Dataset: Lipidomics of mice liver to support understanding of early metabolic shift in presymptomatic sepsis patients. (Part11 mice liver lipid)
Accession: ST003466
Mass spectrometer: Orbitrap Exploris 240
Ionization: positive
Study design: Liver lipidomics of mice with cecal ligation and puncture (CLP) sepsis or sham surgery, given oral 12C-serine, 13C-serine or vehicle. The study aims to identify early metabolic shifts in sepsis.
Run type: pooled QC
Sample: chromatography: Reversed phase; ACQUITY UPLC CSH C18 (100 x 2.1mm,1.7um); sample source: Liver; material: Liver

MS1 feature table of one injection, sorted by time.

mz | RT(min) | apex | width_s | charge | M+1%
798.476 | 13.33 | 6.6e5 | 4 | - | -
852.260 | 13.33 | 5.8e5 | 14 | - | -
790.365 | 13.33 | 5.6e5 | 5 | - | -
848.654 | 13.33 | 5.5e5 | 5 | - | -
1310.251 | 13.33 | 4.9e5 | 8 | 1 | 121
772.459 | 13.34 | 7.5e5 | 6 | - | -
846.624 | 13.34 | 6.1e5 | 6 | - | -
798.366 | 13.34 | 5.6e5 | 5 | - | -
808.262 | 13.34 | 5.3e5 | 8 | 3 | 179
761.118 | 13.34 | 3.7e5 | 6 | - | -
565.567 | 13.35 | 1.2e6 | 6 | 1 | 41
985.731 | 13.35 | 9.0e5 | 3 | - | -
638.656 | 13.35 | 8.4e5 | 6 | - | -
787.026 | 13.35 | 7.8e5 | 3 | - | -
764.676 | 13.35 | 6.3e5 | 5 | - | -
793.475 | 13.35 | 5.9e5 | 5 | - | -
850.503 | 13.35 | 4.8e5 | 5 | - | -
1213.146 | 13.35 | 4.6e5 | 6 | - | -
800.034 | 13.35 | 4.4e5 | 4 | - | -
1212.897 | 13.35 | 4.1e5 | 7 | - | -
790.138 | 13.35 | 3.9e5 | 5 | 3 | 200
936.268 | 13.36 | 8.1e5 | 5 | 1 | 86
834.116 | 13.36 | 8.1e5 | 11 | - | -
777.237 | 13.36 | 8.0e5 | 7 | - | -
773.907 | 13.36 | 7.5e5 | 3 | - | -
964.302 | 13.36 | 7.0e5 | 3 | 1 | 82
1254.190 | 13.36 | 6.1e5 | 16 | 1 | 123
798.256 | 13.36 | 6.0e5 | 6 | - | -
799.806 | 13.36 | 5.6e5 | 4 | - | -
730.540 | 13.36 | 5.4e5 | 4 | - | -
822.718 | 13.36 | 5.1e5 | 3 | - | -
895.295 | 13.36 | 4.3e5 | 4 | - | -
985.531 | 13.36 | 4.3e5 | 5 | - | -
802.633 | 13.37 | 1.7e6 | 5 | 1 | 40
1132.275 | 13.37 | 1.4e6 | 7 | 1 | 90
772.583 | 13.37 | 1.1e6 | 4 | 1 | 43
1256.187 | 13.37 | 1.1e6 | 12 | 1 | 77
778.909 | 13.37 | 9.5e5 | 8 | - | -
775.573 | 13.37 | 8.0e5 | 8 | - | -
1236.262 | 13.37 | 7.5e5 | 14 | 1 | 103
824.277 | 13.37 | 7.3e5 | 5 | 3 | 120
857.635 | 13.37 | 6.8e5 | 7 | - | -
835.615 | 13.37 | 6.3e5 | 6 | - | -
717.539 | 13.37 | 5.9e5 | 6 | - | -
749.554 | 13.37 | 5.8e5 | 3 | - | -
1159.180 | 13.37 | 5.5e5 | 5 | - | -
804.482 | 13.37 | 4.3e5 | 6 | - | -
1067.791 | 13.37 | 3.9e5 | 6 | - | -
1330.208 | 13.37 | 3.6e5 | 6 | - | -
1313.252 | 13.37 | 3.5e5 | 4 | - | -
610.184 | 13.37 | 3.1e5 | 12 | - | -
1086.250 | 13.39 | 4.1e6 | 5 | 1 | 102
1051.154 | 13.39 | 4.1e6 | 5 | 1 | 63
1050.150 | 13.39 | 3.3e6 | 5 | - | -
1049.155 | 13.39 | 3.0e6 | 5 | - | -
1164.283 | 13.39 | 2.9e6 | 7 | 1 | 68
758.222 | 13.39 | 2.8e6 | 4 | 1 | 69
1065.133 | 13.39 | 2.1e6 | 5 | 1 | 90
1029.177 | 13.39 | 1.4e6 | 5 | 1 | 57
1027.179 | 13.39 | 1.2e6 | 5 | 1 | 88
1179.297 | 13.39 | 1.1e6 | 12 | 1 | 75
840.650 | 13.39 | 1.0e6 | 5 | 1 | 55
1161.267 | 13.39 | 5.3e5 | 10 | - | -
785.691 | 13.39 | 5.2e5 | 5 | - | -
1008.747 | 13.39 | 4.7e5 | 6 | - | -
733.546 | 13.39 | 4.1e5 | 4 | - | -
1242.170 | 13.39 | 4.0e5 | 5 | - | -
974.126 | 13.39 | 3.8e5 | 3 | - | -
1194.314 | 13.40 | 3.2e6 | 5 | - | -
804.593 | 13.40 | 1.2e6 | 5 | - | -
1070.218 | 13.40 | 8.8e5 | 5 | 1 | 90
780.590 | 13.40 | 8.4e5 | 5 | 1 | 48
1099.215 | 13.40 | 6.6e5 | 4 | - | -
801.481 | 13.40 | 5.9e5 | 5 | - | -
794.314 | 13.40 | 5.9e5 | 3 | 1 | 75
748.621 | 13.40 | 5.6e5 | 5 | - | -
1011.167 | 13.40 | 5.3e5 | 9 | - | -
1020.558 | 13.40 | 4.8e5 | 4 | - | -
863.141 | 13.40 | 4.3e5 | 8 | - | -
1045.314 | 13.40 | 4.2e5 | 3 | - | -
1241.918 | 13.40 | 4.1e5 | 7 | - | -
927.892 | 13.40 | 4.1e5 | 5 | - | -
800.671 | 13.40 | 3.9e5 | 5 | - | -
662.572 | 13.41 | 1.7e6 | 5 | 1 | 53
800.268 | 13.41 | 1.1e6 | 3 | 1 | 75
938.127 | 13.41 | 9.8e5 | 4 | 1 | 63
937.127 | 13.41 | 9.1e5 | 4 | - | -
791.586 | 13.41 | 4.6e5 | 8 | - | -
853.470 | 13.41 | 3.7e5 | 5 | - | -
817.193 | 13.42 | 1.5e6 | 3 | 1 | 76
952.302 | 13.42 | 1.1e6 | 3 | 1 | 96
1032.167 | 13.42 | 6.5e5 | 4 | - | -
742.272 | 13.42 | 4.8e5 | 4 | - | -
862.976 | 13.42 | 4.8e5 | 4 | - | -
1198.637 | 13.42 | 4.2e5 | 8 | - | -
834.223 | 13.42 | 3.2e5 | 3 | - | -
701.410 | 13.42 | 2.9e5 | 5 | - | -
1034.380 | 13.43 | 3.5e6 | 3 | 1 | 90
670.222 | 13.43 | 7.6e5 | 3 | - | -
685.436 | 13.43 | 7.3e5 | 20 | - | -
820.191 | 13.43 | 6.4e5 | 3 | - | -
1150.311 | 13.43 | 6.0e5 | 4 | 1 | 69
1270.240 | 13.43 | 6.0e5 | 14 | - | -
702.214 | 13.43 | 5.4e5 | 18 | - | -
758.855 | 13.43 | 4.8e5 | 5 | - | -
1180.192 | 13.43 | 4.1e5 | 4 | - | -
1055.384 | 13.43 | 4.1e5 | 5 | - | -
762.456 | 13.43 | 3.8e5 | 3 | - | -
629.511 | 13.43 | 3.7e5 | 3 | - | -
1020.355 | 13.43 | 3.3e5 | 7 | - | -
1066.789 | 13.43 | 3.0e5 | 4 | - | -
1227.323 | 13.44 | 3.6e5 | 6 | - | -
1329.216 | 13.44 | 3.4e5 | 10 | - | -
872.818 | 13.44 | 3.4e5 | 4 | - | -
1032.366 | 13.44 | 3.4e5 | 5 | - | -
843.796 | 13.44 | 3.0e5 | 3 | - | -
1209.274 | 13.45 | 6.3e5 | 15 | - | -
866.663 | 13.45 | 3.5e5 | 3 | - | -
297.083 | 13.45 | 3.1e5 | 9 | - | -
774.637 | 13.46 | 5.3e5 | 7 | 1 | 42
1067.193 | 13.46 | 4.9e5 | 3 | - | -
728.265 | 13.46 | 4.2e5 | 3 | 1 | 63
1078.398 | 13.46 | 4.1e5 | 4 | - | -
220.935 | 13.46 | 2.8e5 | 7 | - | -
1055.584 | 13.47 | 4.6e5 | 4 | - | -
1090.009 | 13.47 | 4.2e5 | 4 | - | -
1401.293 | 13.47 | 3.5e5 | 4 | - | -
606.582 | 13.47 | 3.5e5 | 3 | - | -
1155.182 | 13.48 | 8.4e5 | 5 | 1 | 89
792.306 | 13.48 | 7.5e5 | 3 | - | -
1101.819 | 13.48 | 5.2e5 | 3 | - | -
1025.265 | 13.48 | 5.0e5 | 3 | - | -
224.128 | 13.48 | 4.4e5 | 16 | - | -
921.187 | 13.48 | 4.2e5 | 3 | - | -
921.019 | 13.48 | 3.9e5 | 4 | - | -
1043.574 | 13.48 | 3.4e5 | 5 | - | -
1212.270 | 13.48 | 3.2e5 | 7 | - | -
815.341 | 13.48 | 3.1e5 | 3 | - | -
1118.223 | 13.49 | 2.3e6 | 5 | 1 | 109
1085.345 | 13.49 | 2.3e6 | 4 | 1 | 88
1011.251 | 13.49 | 2.2e6 | 3 | - | -
1084.343 | 13.49 | 2.0e6 | 7 | - | -
1176.292 | 13.49 | 1.9e6 | 5 | 1 | 91
1010.251 | 13.49 | 1.7e6 | 4 | - | -
1140.207 | 13.49 | 1.3e6 | 3 | 1 | 108
879.158 | 13.49 | 1.0e6 | 4 | 1 | 54
1175.284 | 13.49 | 1.0e6 | 5 | - | -
1174.285 | 13.49 | 5.8e5 | 7 | - | -
1103.193 | 13.49 | 5.0e5 | 6 | - | -
1146.252 | 13.49 | 2.9e5 | 3 | - | -
548.504 | 13.50 | 1.6e6 | 8 | 1 | 35
950.039 | 13.50 | 6.4e5 | 3 | - | -
802.249 | 13.50 | 5.8e5 | 3 | 1 | 66
850.668 | 13.50 | 4.2e5 | 3 | - | -
741.195 | 13.50 | 3.4e5 | 3 | - | -
1221.345 | 13.50 | 3.4e5 | 6 | - | -
1217.146 | 13.50 | 2.9e5 | 3 | - | -
862.287 | 13.52 | 4.0e6 | 3 | 1 | 79
1284.276 | 13.52 | 1.3e6 | 7 | 1 | 109
824.653 | 13.52 | 9.1e5 | 5 | - | -
1148.251 | 13.52 | 7.5e5 | 4 | - | -
624.557 | 13.52 | 6.5e5 | 5 | - | -
629.512 | 13.52 | 5.0e5 | 3 | - | -
1340.333 | 13.52 | 4.7e5 | 3 | 1 | 126
1348.234 | 13.52 | 3.1e5 | 7 | - | -
685.203 | 13.52 | 2.8e5 | 7 | - | -
818.195 | 13.53 | 4.3e6 | 4 | 1 | 80
998.290 | 13.53 | 2.8e6 | 30 | 1 | 88
945.200 | 13.53 | 2.7e6 | 4 | - | -
946.200 | 13.53 | 2.7e6 | 3 | 1 | 87
708.511 | 13.53 | 2.4e6 | 21 | 1 | 47
931.219 | 13.53 | 2.2e6 | 3 | 1 | 54
930.221 | 13.53 | 2.1e6 | 3 | - | -
929.222 | 13.53 | 2.0e6 | 3 | - | -
951.288 | 13.53 | 1.8e6 | 4 | - | -
950.285 | 13.53 | 1.8e6 | 3 | - | -
1222.250 | 13.53 | 1.3e6 | 13 | 1 | 109
1446.159 | 13.53 | 7.7e5 | 5 | 1 | 136
1226.249 | 13.53 | 7.1e5 | 3 | - | -
1300.341 | 13.53 | 5.6e5 | 3 | - | -
686.572 | 13.54 | 4.2e6 | 3 | 1 | 50
980.332 | 13.54 | 4.1e6 | 3 | 1 | 89
691.528 | 13.54 | 3.0e6 | 3 | 1 | 45
1389.191 | 13.54 | 1.8e6 | 3 | 1 | 57
707.500 | 13.54 | 1.3e6 | 3 | - | -
1445.252 | 13.54 | 7.2e5 | 3 | - | -
1443.257 | 13.54 | 7.1e5 | 3 | - | -
1296.344 | 13.54 | 6.7e5 | 4 | 1 | 115
908.279 | 13.55 | 3.7e6 | 3 | 1 | 71
1386.193 | 13.55 | 1.4e6 | 3 | 1 | 129
1114.315 | 13.55 | 1.3e6 | 3 | - | -
684.203 | 13.55 | 6.0e5 | 14 | - | -
1102.194 | 13.55 | 5.8e5 | 7 | - | -
1344.240 | 13.55 | 5.1e5 | 11 | - | -
1043.227 | 13.55 | 3.9e5 | 4 | - | -
1058.255 | 13.56 | 4.2e6 | 6 | 1 | 97
890.233 | 13.56 | 3.1e6 | 5 | - | -
993.330 | 13.56 | 1.7e6 | 3 | - | -
889.233 | 13.57 | 3.0e6 | 3 | - | -
877.158 | 13.57 | 1.2e6 | 3 | - | -
878.160 | 13.57 | 1.2e6 | 3 | 1 | 76
241.583 | 13.57 | 8.2e5 | 3 | - | -
1140.253 | 13.58 | 2.1e6 | 4 | - | -
800.653 | 13.59 | 1.0e6 | 5 | - | -
1160.341 | 13.59 | 1.0e6 | 5 | - | -
268.978 | 13.60 | 4.3e6 | 4 | - | -
1150.189 | 13.60 | 4.2e6 | 3 | - | -
1131.303 | 13.60 | 3.4e6 | 3 | - | -
285.010 | 13.60 | 3.0e6 | 5 | - | -
371.101 | 13.60 | 2.2e6 | 5 | - | -
287.086 | 13.60 | 2.1e6 | 4 | 2 | 51
287.076 | 13.60 | 2.1e6 | 4 | - | -
227.022 | 13.60 | 1.6e6 | 3 | - | -
300.061 | 13.60 | 1.4e6 | 5 | - | -
445.120 | 13.60 | 1.4e6 | 7 | - | -
341.018 | 13.60 | 1.3e6 | 5 | - | -
227.451 | 13.60 | 1.2e6 | 5 | - | -
287.327 | 13.60 | 1.2e6 | 3 | - | -
415.037 | 13.60 | 1.2e6 | 6 | - | -
429.089 | 13.61 | 2.4e6 | 4 | - | -
286.587 | 13.61 | 2.2e6 | 4 | - | -
286.837 | 13.61 | 2.1e6 | 4 | - | -
225.043 | 13.61 | 1.9e6 | 5 | - | -
1206.298 | 13.61 | 1.9e6 | 7 | - | -
1370.364 | 13.61 | 1.8e6 | 5 | 1 | 135
287.336 | 13.61 | 1.7e6 | 4 | - | -
286.827 | 13.61 | 1.3e6 | 4 | - | -
227.449 | 13.63 | 1.7e6 | 5 | - | -
817.193 | 13.64 | 2.2e6 | 3 | - | -
818.195 | 13.64 | 2.1e6 | 3 | - | -
954.300 | 13.64 | 2.0e6 | 5 | 1 | 67
1161.342 | 13.64 | 1.7e6 | 3 | - | -
983.332 | 13.64 | 1.6e6 | 3 | - | -
820.191 | 13.64 | 9.6e5 | 3 | - | -
1163.282 | 13.65 | 4.3e6 | 4 | 1 | 85
816.648 | 13.65 | 3.2e6 | 6 | 1 | 55
952.301 | 13.65 | 3.1e6 | 3 | - | -
1298.342 | 13.65 | 2.3e6 | 10 | 1 | 64
586.541 | 13.65 | 2.3e6 | 3 | 1 | 47
551.504 | 13.65 | 1.9e6 | 4 | - | -
1296.344 | 13.65 | 1.8e6 | 5 | - | -
1160.001 | 13.65 | 1.6e6 | 3 | 1 | 69
1156.182 | 13.65 | 1.1e6 | 3 | 1 | 98
1140.209 | 13.65 | 8.9e5 | 3 | - | -
1139.257 | 13.66 | 3.8e6 | 6 | 1 | 28
1162.279 | 13.66 | 3.2e6 | 5 | - | -
607.470 | 13.66 | 2.4e6 | 3 | - | -
1119.224 | 13.66 | 2.0e6 | 7 | 1 | 110
1176.293 | 13.66 | 1.9e6 | 3 | 1 | 111
999.290 | 13.66 | 1.3e6 | 5 | - | -
1141.207 | 13.66 | 1.3e6 | 3 | 1 | 72
998.288 | 13.66 | 1.1e6 | 11 | - | -
1155.186 | 13.66 | 8.7e5 | 3 | - | -
610.184 | 13.66 | 4.3e5 | 14 | - | -
1223.249 | 13.67 | 8.8e5 | 6 | - | -
1086.343 | 13.67 | 8.7e5 | 3 | - | -
1085.345 | 13.67 | 7.4e5 | 3 | - | -
482.405 | 13.67 | 4.1e5 | 15 | - | -
1102.198 | 13.67 | 4.1e5 | 5 | - | -
1132.273 | 13.68 | 4.2e6 | 5 | 1 | 113
708.512 | 13.68 | 2.0e6 | 16 | - | -
1207.295 | 13.68 | 9.1e5 | 9 | - | -
1186.017 | 13.68 | 7.9e5 | 3 | 1 | 81
1225.248 | 13.68 | 5.9e5 | 5 | - | -
300.145 | 13.68 | 5.8e5 | 15 | - | -
1266.260 | 13.68 | 5.0e5 | 3 | - | -
1212.271 | 13.68 | 4.4e5 | 14 | - | -
223.064 | 13.68 | 4.2e5 | 14 | - | -
1264.345 | 13.68 | 3.8e5 | 7 | - | -
242.121 | 13.68 | 2.9e5 | 10 | - | -
1414.222 | 13.69 | 1.4e6 | 5 | 1 | 122
1430.239 | 13.69 | 1.0e6 | 4 | 1 | 85
1267.263 | 13.69 | 6.7e5 | 4 | - | -
1117.351 | 13.69 | 4.8e5 | 6 | - | -
782.607 | 13.69 | 3.6e5 | 3 | - | -
371.241 | 13.69 | 3.4e5 | 14 | - | -
682.487 | 13.69 | 2.9e5 | 9 | - | -
1442.256 | 13.70 | 4.2e6 | 5 | 1 | 136
1212.034 | 13.70 | 2.8e6 | 3 | 1 | 88
654.603 | 13.70 | 2.2e6 | 3 | 1 | 39
680.480 | 13.70 | 1.9e6 | 66 | - | -
722.527 | 13.70 | 1.5e6 | 33 | - | -
577.519 | 13.70 | 1.4e6 | 3 | 1 | 44
1268.252 | 13.70 | 9.1e5 | 5 | 1 | 113
595.530 | 13.70 | 8.8e5 | 5 | - | -
641.589 | 13.70 | 8.2e5 | 6 | - | -
313.274 | 13.70 | 8.0e5 | 5 | - | -
1346.239 | 13.70 | 7.8e5 | 15 | - | -
1344.240 | 13.70 | 6.7e5 | 6 | - | -
1428.238 | 13.70 | 6.2e5 | 6 | - | -
1238.264 | 13.70 | 4.7e5 | 5 | - | -
679.482 | 13.70 | 4.1e5 | 3 | - | -
1266.342 | 13.70 | 4.0e5 | 7 | - | -
1324.312 | 13.70 | 4.0e5 | 3 | 1 | 117
668.617 | 13.70 | 3.7e5 | 7 | - | -
758.570 | 13.70 | 2.9e5 | 5 | - | -
1314.299 | 13.70 | 2.8e5 | 8 | - | -
1262.051 | 13.71 | 7.9e5 | 3 | 1 | 101
1402.302 | 13.71 | 4.2e5 | 14 | 1 | 90
610.625 | 13.71 | 3.1e5 | 14 | - | -
851.253 | 13.71 | 2.9e5 | 7 | - | -
683.501 | 13.72 | 3.8e6 | 4 | 1 | 45
690.603 | 13.72 | 2.0e6 | 4 | 1 | 57
704.618 | 13.72 | 1.6e6 | 4 | 1 | 57
1114.359 | 13.72 | 6.6e5 | 7 | - | -
1174.285 | 13.72 | 5.3e5 | 6 | - | -
341.305 | 13.72 | 3.4e5 | 3 | - | -
950.324 | 13.73 | 2.3e6 | 3 | 1 | 95
1324.173 | 13.73 | 2.0e6 | 4 | 1 | 126
1338.189 | 13.73 | 1.7e6 | 3 | 1 | 124
978.354 | 13.73 | 1.2e6 | 3 | 1 | 67
709.515 | 13.73 | 1.1e6 | 16 | 1 | 37
965.340 | 13.73 | 9.9e5 | 3 | - | -
964.338 | 13.73 | 9.1e5 | 4 | - | -
688.584 | 13.73 | 8.6e5 | 3 | - | -
1318.074 | 13.73 | 5.6e5 | 3 | 1 | 125
1289.268 | 13.73 | 5.4e5 | 15 | - | -
1238.047 | 13.73 | 4.5e5 | 3 | - | -
892.677 | 13.73 | 4.2e5 | 5 | - | -
1085.184 | 13.73 | 3.0e5 | 5 | - | -
663.454 | 13.74 | 3.2e6 | 37 | - | -
908.279 | 13.74 | 2.0e6 | 8 | 1 | 92
1208.285 | 13.74 | 1.4e6 | 9 | 1 | 110
1042.227 | 13.74 | 5.2e5 | 10 | - | -
750.558 | 13.74 | 4.8e5 | 14 | - | -
228.105 | 13.74 | 4.0e5 | 14 | - | -
724.535 | 13.74 | 4.0e5 | 6 | - | -
694.634 | 13.74 | 3.9e5 | 3 | - | -
304.300 | 13.74 | 3.6e5 | 14 | - | -
1323.160 | 13.74 | 3.3e5 | 3 | - | -
704.213 | 13.74 | 3.2e5 | 12 | - | -
1447.160 | 13.75 | 2.9e6 | 5 | 1 | 122
930.219 | 13.75 | 2.5e6 | 5 | - | -
931.221 | 13.75 | 2.5e6 | 5 | 1 | 66
929.223 | 13.75 | 2.5e6 | 4 | - | -
945.199 | 13.75 | 2.2e6 | 5 | - | -
947.198 | 13.75 | 2.1e6 | 5 | 1 | 55
1446.159 | 13.75 | 1.9e6 | 7 | - | -
339.289 | 13.75 | 9.7e5 | 7 | - | -
603.535 | 13.75 | 9.0e5 | 4 | - | -
693.567 | 13.75 | 8.1e5 | 4 | - | -
621.546 | 13.75 | 6.4e5 | 4 | 1 | 62
866.662 | 13.75 | 3.4e5 | 3 | - | -
1213.271 | 13.75 | 3.4e5 | 6 | - | -
659.501 | 13.77 | 4.4e6 | 5 | 1 | 38
890.234 | 13.77 | 3.7e6 | 4 | - | -
889.233 | 13.77 | 3.5e6 | 4 | - | -
891.232 | 13.77 | 3.4e6 | 4 | 1 | 46
1133.274 | 13.77 | 3.4e6 | 6 | - | -
1132.273 | 13.77 | 2.6e6 | 7 | - | -
946.200 | 13.77 | 2.2e6 | 5 | - | -
666.604 | 13.77 | 2.0e6 | 3 | 1 | 47
680.619 | 13.77 | 1.3e6 | 5 | 1 | 57
1269.204 | 13.77 | 1.3e6 | 6 | - | -
951.279 | 13.77 | 1.0e6 | 3 | - | -
817.193 | 13.77 | 1.0e6 | 5 | - | -
1264.064 | 13.77 | 9.8e5 | 4 | 1 | 60
818.194 | 13.77 | 9.1e5 | 4 | - | -
1262.193 | 13.77 | 8.4e5 | 3 | - | -
848.272 | 13.77 | 4.5e5 | 6 | - | -
711.518 | 13.77 | 3.9e5 | 5 | - | -
1474.186 | 13.77 | 3.9e5 | 5 | 1 | 112
776.233 | 13.77 | 3.8e5 | 14 | - | -
706.497 | 13.77 | 3.4e5 | 12 | - | -
556.442 | 13.77 | 3.1e5 | 6 | - | -
1002.287 | 13.77 | 2.9e5 | 3 | - | -
1243.170 | 13.78 | 2.0e6 | 8 | 1 | 37
1024.219 | 13.78 | 1.0e6 | 4 | 1 | 84
1023.219 | 13.78 | 8.4e5 | 3 | - | -
1348.237 | 13.78 | 4.2e5 | 14 | - | -
554.176 | 13.78 | 3.9e5 | 15 | - | -
1158.182 | 13.78 | 3.4e5 | 4 | - | -
1099.218 | 13.78 | 3.3e5 | 4 | - | -
1114.321 | 13.79 | 9.2e5 | 3 | 1 | 106
1086.282 | 13.79 | 6.5e5 | 5 | 1 | 101
1043.227 | 13.79 | 5.1e5 | 14 | 1 | 84
1461.213 | 13.79 | 4.3e5 | 7 | 1 | 107
602.587 | 13.80 | 1.9e6 | 4 | 1 | 46
1224.328 | 13.80 | 8.3e5 | 5 | 1 | 72
658.554 | 13.80 | 4.4e5 | 3 | - | -
624.236 | 13.80 | 3.8e5 | 14 | - | -
642.580 | 13.81 | 3.5e6 | 4 | 1 | 54
594.582 | 13.81 | 3.0e6 | 4 | 1 | 41
616.564 | 13.81 | 1.9e6 | 4 | 1 | 51
693.687 | 13.81 | 1.5e6 | 4 | 1 | 50
667.671 | 13.81 | 7.1e5 | 3 | 1 | 57
774.601 | 13.81 | 6.4e5 | 4 | - | -
1100.298 | 13.81 | 5.4e5 | 7 | - | -
868.681 | 13.81 | 5.0e5 | 4 | - | -
679.672 | 13.81 | 3.4e5 | 3 | - | -
1108.398 | 13.82 | 2.8e6 | 3 | 1 | 91
576.572 | 13.82 | 1.3e6 | 4 | 1 | 43
1370.165 | 13.82 | 1.0e6 | 3 | 1 | 130
1427.224 | 13.82 | 9.9e5 | 3 | 1 | 115
1345.240 | 13.82 | 7.2e5 | 14 | - | -
1206.322 | 13.82 | 6.9e5 | 3 | - | -
1197.138 | 13.82 | 6.2e5 | 5 | 1 | 87
696.240 | 13.82 | 6.1e5 | 3 | 1 | 69
1426.225 | 13.82 | 5.8e5 | 4 | - | -
1204.239 | 13.83 | 4.4e6 | 5 | 1 | 116
